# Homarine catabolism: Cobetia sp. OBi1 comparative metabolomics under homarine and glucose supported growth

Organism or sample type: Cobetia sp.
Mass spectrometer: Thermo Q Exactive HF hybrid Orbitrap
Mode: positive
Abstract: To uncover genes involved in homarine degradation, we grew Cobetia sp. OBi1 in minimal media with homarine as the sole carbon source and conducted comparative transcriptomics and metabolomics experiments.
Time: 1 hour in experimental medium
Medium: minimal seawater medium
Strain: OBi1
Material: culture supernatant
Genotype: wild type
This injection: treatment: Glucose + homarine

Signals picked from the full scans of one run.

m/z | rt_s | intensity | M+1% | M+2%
300.069 | 93 | 5.1e6 | 17 | 4
237.091 | 93 | 2.1e6 | 17 | -
255.102 | 93 | 1.6e6 | 18 | 1
277.084 | 93 | 1.7e5 | - | -
209.097 | 96 | 1.6e5 | - | -
297.159 | 97 | 3.7e5 | 14 | -
477.206 | 97 | 3.1e5 | - | -
207.018 | 97 | 2.0e5 | - | -
163.076 | 98 | 5.4e5 | - | -
239.128 | 98 | 3.7e5 | 16 | -
183.079 | 98 | 2.2e5 | - | -
231.117 | 100 | 9.8e5 | 12 | -
124.087 | 100 | 5.4e5 | - | -
158.154 | 100 | 2.3e5 | - | -
214.090 | 101 | 9.0e6 | 10 | 4
141.001 | 101 | 2.9e5 | - | -
228.069 | 101 | 2.5e5 | - | -
199.181 | 102 | 4.4e6 | 13 | -
118.066 | 102 | 2.4e6 | 8 | -
207.160 | 102 | 5.7e5 | 14 | 14
217.107 | 102 | 5.1e5 | 12 | -
158.027 | 102 | 4.4e5 | - | -
224.186 | 102 | 2.8e5 | 15 | -
105.034 | 102 | 2.3e5 | - | -
251.186 | 103 | 1.1e6 | 12 | -
163.133 | 103 | 2.5e7 | 9 | -
180.160 | 103 | 6.5e6 | 10 | -
107.071 | 103 | 2.8e6 | 4 | -
89.060 | 103 | 1.0e6 | 4 | -
149.060 | 103 | 7.1e5 | 11 | -
130.087 | 103 | 6.2e5 | - | -
144.139 | 103 | 3.8e5 | - | -
259.148 | 103 | 3.1e5 | 25 | -
234.134 | 103 | 2.0e5 | - | -
194.118 | 103 | 1.7e5 | - | -
208.191 | 104 | 5.1e5 | - | -
211.097 | 104 | 3.5e5 | - | -
101.097 | 104 | 2.3e5 | - | -
83.086 | 104 | 1.9e5 | - | -
230.085 | 105 | 2.9e5 | - | -
213.160 | 105 | 2.7e5 | - | -
226.144 | 105 | 2.0e5 | 18 | -
171.149 | 106 | 2.3e7 | 10 | -
204.102 | 106 | 4.5e5 | - | -
229.203 | 106 | 4.2e5 | - | -
241.228 | 106 | 2.1e5 | 22 | -
275.143 | 106 | 2.0e5 | - | -
153.091 | 106 | 1.7e5 | - | -
212.074 | 106 | 1.6e5 | - | -
196.170 | 107 | 2.3e7 | 13 | 1
198.186 | 107 | 2.3e6 | 15 | -
149.118 | 107 | 3.8e5 | - | -
73.066 | 107 | 3.5e5 | - | -
183.102 | 107 | 2.2e5 | - | -
189.103 | 107 | 1.9e5 | - | -
89.072 | 107 | 1.9e5 | - | -
237.170 | 107 | 1.7e5 | - | -
172.147 | 107 | 1.7e5 | - | -
391.332 | 107 | 1.7e5 | - | -
155.107 | 108 | 4.2e5 | 10 | -
180.102 | 108 | 3.5e5 | - | -
179.128 | 108 | 2.4e5 | - | -
194.154 | 109 | 2.1e6 | 13 | -
172.134 | 109 | 2.0e6 | 10 | -
109.102 | 109 | 8.8e5 | 9 | -
379.333 | 109 | 6.4e5 | 20 | -
254.223 | 109 | 4.9e5 | 20 | -
367.333 | 110 | 1.4e6 | 25 | -
94.066 | 110 | 9.4e5 | - | -
217.191 | 110 | 6.0e5 | - | -
242.223 | 110 | 2.8e5 | 19 | -
229.228 | 110 | 2.3e5 | - | -
179.064 | 110 | 2.2e5 | - | -
237.197 | 110 | 1.6e5 | - | -
184.170 | 111 | 7.3e7 | 11 | 1
193.144 | 111 | 1.1e6 | 9 | -
302.197 | 111 | 9.3e5 | 18 | -
142.123 | 111 | 8.3e5 | - | -
212.165 | 111 | 3.6e5 | - | -
238.202 | 111 | 3.5e5 | - | -
176.107 | 111 | 1.6e5 | - | -
135.102 | 112 | 8.8e5 | 6 | 11
225.197 | 112 | 7.1e5 | 15 | -
215.053 | 112 | 7.0e5 | 13 | -
210.170 | 112 | 4.1e5 | - | -
230.176 | 112 | 2.3e5 | - | -
139.076 | 113 | 3.7e5 | - | -
136.076 | 113 | 3.0e5 | - | -
159.113 | 113 | 2.8e5 | - | -
182.139 | 113 | 2.6e5 | - | -
96.081 | 113 | 2.6e5 | - | -
158.118 | 113 | 2.5e5 | - | -
95.086 | 113 | 2.3e5 | - | -
388.255 | 113 | 2.1e5 | - | -
182.154 | 113 | 9.7e5 | 12 | -
165.113 | 113 | 4.5e5 | - | -
344.228 | 113 | 4.3e5 | 15 | -
157.134 | 114 | 4.0e5 | - | -
168.139 | 114 | 2.2e5 | - | -
173.060 | 115 | 1.3e6 | 12 | -
200.165 | 115 | 2.3e5 | - | -
229.032 | 116 | 2.0e5 | - | -
166.087 | 117 | 2.6e6 | 11 | -
300.202 | 117 | 4.7e5 | 14 | -
283.176 | 117 | 2.0e5 | - | -
126.092 | 118 | 2.2e5 | - | -
162.092 | 118 | 1.9e5 | - | -
154.087 | 118 | 1.9e5 | - | -
419.021 | 119 | 3.2e5 | 28 | -
156.139 | 119 | 3.1e5 | - | -
273.058 | 119 | 2.3e5 | 21 | -
143.107 | 119 | 1.8e5 | - | -
167.107 | 120 | 3.6e5 | 12 | -
385.984 | 120 | 2.1e5 | 20 | -
148.076 | 120 | 1.9e5 | - | -
185.118 | 120 | 1.7e5 | - | -
151.092 | 120 | 1.5e5 | - | -
102.092 | 121 | 4.6e5 | - | -
248.186 | 121 | 2.9e5 | 14 | -
239.149 | 122 | 1.1e6 | 12 | -
256.176 | 122 | 5.0e5 | 11 | -
216.160 | 122 | 2.9e5 | 15 | -
97.077 | 122 | 2.2e5 | - | -
198.149 | 122 | 5.3e5 | 10 | -
70.066 | 122 | 2.7e5 | - | -
261.218 | 122 | 2.3e5 | - | -
100.076 | 123 | 1.1e7 | 6 | -
112.062 | 123 | 2.1e5 | - | -
130.159 | 124 | 7.4e5 | - | -
97.077 | 124 | 3.3e5 | - | -
109.077 | 124 | 3.2e5 | - | -
382.131 | 124 | 1.6e5 | - | -
117.103 | 125 | 3.6e5 | - | -
152.128 | 125 | 3.4e5 | - | -
135.102 | 125 | 2.7e5 | - | -
80.050 | 125 | 2.4e5 | - | -
91.030 | 126 | 2.0e5 | - | -
114.092 | 127 | 7.5e7 | 7 | -
227.176 | 127 | 1.4e6 | 16 | -
155.118 | 127 | 6.7e5 | 11 | -
96.081 | 127 | 6.6e5 | 9 | -
426.014 | 127 | 5.5e5 | 19 | -
115.089 | 127 | 3.0e5 | - | -
240.181 | 127 | 2.4e5 | - | -
138.092 | 127 | 2.2e5 | - | -
112.076 | 127 | 2.1e5 | - | -
160.134 | 127 | 2.1e5 | - | -
239.017 | 127 | 2.1e5 | - | -
364.073 | 127 | 2.0e5 | - | -
159.150 | 127 | 1.6e5 | - | -
195.123 | 128 | 4.5e6 | 8 | -
212.150 | 128 | 7.7e5 | 9 | -
135.097 | 128 | 4.0e5 | - | -
257.027 | 128 | 4.0e5 | 17 | -
97.065 | 128 | 1.9e5 | - | -
232.155 | 129 | 2.3e5 | - | -
169.086 | 130 | 2.8e5 | - | -
128.107 | 130 | 2.1e5 | - | -
239.139 | 131 | 5.9e5 | 12 | -
140.034 | 131 | 4.5e5 | - | -
122.024 | 131 | 1.8e5 | - | -
284.197 | 132 | 3.8e5 | 18 | -
247.202 | 132 | 2.6e5 | - | -
156.139 | 132 | 2.3e5 | - | -
211.144 | 132 | 2.0e5 | - | -
152.071 | 133 | 1.3e6 | 10 | -
110.061 | 133 | 1.1e6 | - | -
174.055 | 133 | 9.2e5 | 10 | -
202.181 | 133 | 8.5e5 | 11 | -
135.097 | 133 | 7.3e5 | 14 | -
187.145 | 133 | 6.8e5 | - | -
184.134 | 133 | 5.6e5 | 12 | -
146.060 | 133 | 5.1e5 | - | -
202.144 | 133 | 5.0e5 | - | -
421.093 | 133 | 4.7e5 | 29 | -
385.984 | 133 | 3.9e5 | - | -
196.155 | 133 | 3.4e5 | - | -
124.076 | 133 | 3.0e5 | - | -
89.060 | 133 | 2.9e5 | - | -
155.107 | 133 | 2.9e5 | - | -
99.045 | 133 | 2.6e5 | - | -
216.123 | 133 | 2.6e5 | - | -
98.061 | 133 | 2.5e5 | - | -
156.102 | 133 | 2.3e5 | - | -
217.108 | 133 | 2.0e5 | - | -
200.129 | 133 | 2.0e5 | - | -
169.102 | 133 | 1.8e5 | - | -
198.113 | 133 | 1.6e5 | - | -
151.097 | 134 | 3.0e6 | 6 | 10
170.118 | 134 | 2.0e6 | 9 | -
168.123 | 134 | 1.6e6 | 7 | -
138.055 | 134 | 1.4e6 | 8 | -
188.129 | 134 | 1.4e6 | 9 | -
233.186 | 134 | 1.2e6 | 11 | -
88.040 | 134 | 9.1e5 | - | -
142.123 | 134 | 9.0e5 | - | -
314.186 | 134 | 6.7e5 | - | -
71.061 | 134 | 6.6e5 | - | -
150.076 | 134 | 6.3e5 | - | -
124.113 | 134 | 5.1e5 | - | -
132.102 | 134 | 4.9e5 | - | -
359.243 | 134 | 4.2e5 | - | -
130.087 | 134 | 3.0e5 | - | -
186.113 | 134 | 2.9e5 | - | -
315.192 | 134 | 2.7e5 | - | -
125.096 | 134 | 2.6e5 | - | -
192.096 | 134 | 2.6e5 | - | -
171.102 | 134 | 2.3e5 | - | -
218.139 | 134 | 2.0e5 | - | -
270.155 | 134 | 1.9e5 | - | -
360.249 | 134 | 1.9e5 | - | -
107.086 | 134 | 1.8e5 | - | -
172.097 | 134 | 1.8e5 | - | -
246.182 | 134 | 1.7e5 | - | -
91.055 | 134 | 1.7e5 | - | -
197.129 | 134 | 1.6e5 | - | -
144.102 | 134 | 1.6e5 | - | -
124.087 | 135 | 1.5e6 | 7 | -
190.108 | 135 | 4.8e5 | 9 | -
125.083 | 135 | 4.5e5 | - | -
206.139 | 135 | 1.7e5 | - | -
98.072 | 136 | 2.2e5 | - | -
477.206 | 137 | 3.1e5 | 19 | -
89.108 | 137 | 1.6e5 | - | -
104.071 | 138 | 1.6e6 | - | -
367.095 | 138 | 1.1e6 | - | -
261.088 | 138 | 1.0e6 | 9 | -
171.113 | 138 | 9.0e5 | - | -
122.082 | 138 | 3.7e5 | - | -
86.061 | 138 | 3.4e5 | - | -
125.071 | 138 | 2.9e5 | 9 | -
499.188 | 138 | 2.0e5 | - | -
342.170 | 139 | 2.7e5 | - | -
277.062 | 142 | 4.7e5 | 12 | 11
297.160 | 142 | 3.5e5 | - | -
106.087 | 142 | 2.0e5 | - | -
72.082 | 144 | 4.7e5 | - | -
411.990 | 145 | 3.0e5 | 9 | -
116.107 | 145 | 2.3e5 | - | -
149.014 | 146 | 1.7e5 | - | -
144.982 | 148 | 3.5e6 | 5 | 46
233.915 | 148 | 8.8e5 | - | -
172.076 | 148 | 7.6e5 | - | -
235.913 | 149 | 8.4e5 | 5 | 22
353.937 | 149 | 8.1e5 | 6 | 44
89.072 | 149 | 2.6e5 | - | -
72.082 | 151 | 4.5e5 | - | -
146.060 | 154 | 2.3e5 | 15 | -
122.082 | 155 | 3.0e5 | - | -
123.056 | 158 | 1.7e5 | - | -
96.045 | 163 | 1.2e6 | 6 | 3
97.040 | 164 | 5.6e5 | - | -
72.082 | 169 | 4.1e5 | - | -
69.046 | 173 | 1.9e5 | - | -
130.087 | 177 | 3.4e5 | - | -
96.081 | 178 | 2.1e5 | - | -
167.093 | 180 | 1.6e5 | - | -
96.081 | 183 | 2.0e5 | - | -
72.082 | 189 | 5.2e5 | 5 | -
112.062 | 189 | 2.2e5 | - | -
324.077 | 189 | 1.9e5 | - | -
96.081 | 191 | 2.1e5 | - | -
74.061 | 192 | 3.3e5 | - | -
115.123 | 192 | 2.9e5 | - | -
196.108 | 192 | 1.6e5 | - | -
91.030 | 194 | 1.7e5 | - | -
354.099 | 195 | 1.9e5 | - | -
86.061 | 196 | 1.7e5 | - | -
309.041 | 203 | 7.5e5 | - | -
96.081 | 203 | 2.1e5 | - | -
111.056 | 207 | 3.2e5 | 7 | -
170.081 | 208 | 9.8e5 | 10 | -
97.077 | 208 | 1.9e5 | - | -
152.071 | 208 | 1.7e5 | - | -
116.071 | 222 | 6.3e5 | - | -
341.104 | 222 | 4.7e5 | - | -
71.061 | 222 | 2.7e5 | - | -
97.077 | 224 | 1.7e5 | - | -
150.113 | 225 | 4.7e5 | 7 | -
97.077 | 227 | 2.1e5 | - | -
112.087 | 227 | 1.6e5 | - | -
124.040 | 228 | 3.6e6 | - | -
96.045 | 229 | 5.0e5 | - | -
119.061 | 231 | 9.8e5 | - | -
71.061 | 232 | 3.2e5 | - | -
61.041 | 234 | 3.1e5 | - | -
125.043 | 234 | 2.4e5 | 7 | -
230.248 | 236 | 1.8e5 | 20 | -
339.265 | 238 | 2.4e5 | - | -
208.101 | 244 | 3.1e5 | 11 | 6
296.046 | 249 | 3.3e6 | 5 | -
89.080 | 249 | 2.9e5 | - | -
96.081 | 249 | 2.0e5 | - | -
269.035 | 249 | 3.7e5 | - | -
96.045 | 250 | 2.5e5 | - | -
71.061 | 251 | 2.8e5 | - | -
88.076 | 253 | 7.4e6 | 4 | -
72.082 | 253 | 3.8e5 | - | -
144.077 | 255 | 3.9e5 | - | -
338.057 | 255 | 3.5e5 | - | -
70.066 | 255 | 3.1e5 | - | -
277.200 | 256 | 1.6e5 | - | -
284.164 | 258 | 1.7e6 | 11 | 2
86.061 | 258 | 2.1e5 | - | -
72.082 | 261 | 3.3e5 | - | -
86.061 | 263 | 2.4e5 | - | -
112.062 | 265 | 1.6e6 | 3 | -
241.102 | 266 | 6.3e5 | - | -
383.154 | 266 | 3.7e5 | - | -
234.078 | 266 | 1.8e5 | - | -
194.085 | 267 | 3.7e5 | 11 | -
276.196 | 268 | 8.3e5 | - | -
100.076 | 268 | 3.5e5 | - | -
239.106 | 270 | 1.4e7 | 8 | 1
212.095 | 270 | 4.3e6 | - | -
338.342 | 270 | 1.4e6 | 26 | 3
268.015 | 270 | 4.2e5 | - | -
122.082 | 271 | 2.9e5 | - | -
273.090 | 271 | 1.8e5 | - | -
213.099 | 279 | 3.1e5 | - | -
250.988 | 280 | 5.1e6 | - | -
265.004 | 280 | 5.4e5 | - | -
97.048 | 280 | 1.7e5 | - | -
71.061 | 280 | 3.4e5 | - | -
292.015 | 284 | 2.1e5 | - | -
125.043 | 286 | 2.0e5 | - | -
96.045 | 287 | 3.7e6 | - | -
181.102 | 290 | 3.7e5 | - | -
97.048 | 290 | 2.1e5 | - | -
136.062 | 290 | 1.8e5 | - | -
97.077 | 290 | 1.7e5 | - | -
100.076 | 293 | 3.4e5 | - | -
154.050 | 293 | 1.6e5 | - | -
149.024 | 296 | 9.5e5 | - | -
122.082 | 296 | 2.8e5 | - | -
177.055 | 297 | 3.1e5 | - | -
223.097 | 297 | 3.0e5 | - | -
70.066 | 299 | 2.2e5 | - | -
97.077 | 304 | 2.3e5 | - | -
274.274 | 304 | 1.6e5 | - | -
367.095 | 305 | 1.2e6 | 6 | -
111.092 | 305 | 7.2e5 | - | -
324.077 | 305 | 1.7e5 | - | -
174.137 | 306 | 4.8e5 | 12 | -
128.131 | 306 | 2.8e5 | - | -
342.170 | 306 | 2.4e5 | - | -
354.099 | 306 | 1.9e5 | - | -
341.104 | 307 | 5.3e5 | - | -
297.159 | 307 | 3.0e5 | - | -
339.265 | 310 | 2.7e5 | - | -
72.082 | 312 | 4.3e5 | - | -
61.041 | 314 | 3.4e5 | - | -
477.205 | 314 | 2.6e5 | - | -
499.188 | 314 | 1.9e5 | - | -
116.108 | 314 | 1.7e5 | - | -
202.098 | 315 | 2.2e5 | - | -
95.025 | 318 | 2.3e5 | - | -
125.071 | 318 | 1.6e5 | - | -
95.069 | 319 | 6.3e5 | - | -
93.041 | 319 | 2.0e5 | - | -
138.175 | 320 | 2.0e5 | - | -
91.030 | 322 | 2.0e5 | - | -
227.869 | 323 | 2.3e5 | - | -
60.045 | 323 | 2.0e5 | - | -
123.460 | 324 | 1.6e5 | - | -
79.042 | 326 | 2.4e5 | - | -
200.134 | 327 | 4.9e5 | - | -
140.068 | 328 | 2.4e5 | - | -
92.050 | 329 | 2.1e5 | - | -
83.061 | 330 | 4.2e6 | 6 | -
297.085 | 330 | 2.6e5 | - | -
268.015 | 330 | 1.7e5 | - | -
143.084 | 330 | 1.0e6 | - | -
376.154 | 330 | 3.0e5 | - | -
196.108 | 331 | 2.2e7 | - | -
142.077 | 331 | 3.0e6 | - | -
199.127 | 331 | 1.5e6 | - | -
95.069 | 331 | 1.0e6 | - | -
93.058 | 332 | 6.8e5 | - | -
197.106 | 332 | 2.9e5 | - | -
79.042 | 332 | 2.3e5 | - | -
138.476 | 333 | 7.8e5 | - | -
78.035 | 333 | 5.4e5 | - | -
227.866 | 333 | 3.1e5 | - | -
211.144 | 333 | 2.1e5 | - | -
265.004 | 333 | 1.7e5 | - | -
138.055 | 334 | 6.8e8 | 8 | -
141.074 | 334 | 4.3e7 | - | -
142.080 | 334 | 1.4e7 | - | -
94.066 | 334 | 1.4e7 | - | -
275.103 | 334 | 1.2e7 | 17 | 2
139.052 | 334 | 2.8e6 | - | -
278.122 | 334 | 1.7e6 | 31 | -
119.061 | 334 | 1.4e6 | - | -
96.045 | 334 | 7.9e5 | - | -
231.113 | 334 | 6.8e5 | - | -
187.123 | 334 | 6.2e5 | - | -
91.042 | 334 | 2.1e5 | - | -
143.078 | 335 | 2.8e5 | - | -
213.099 | 335 | 1.7e5 | - | -
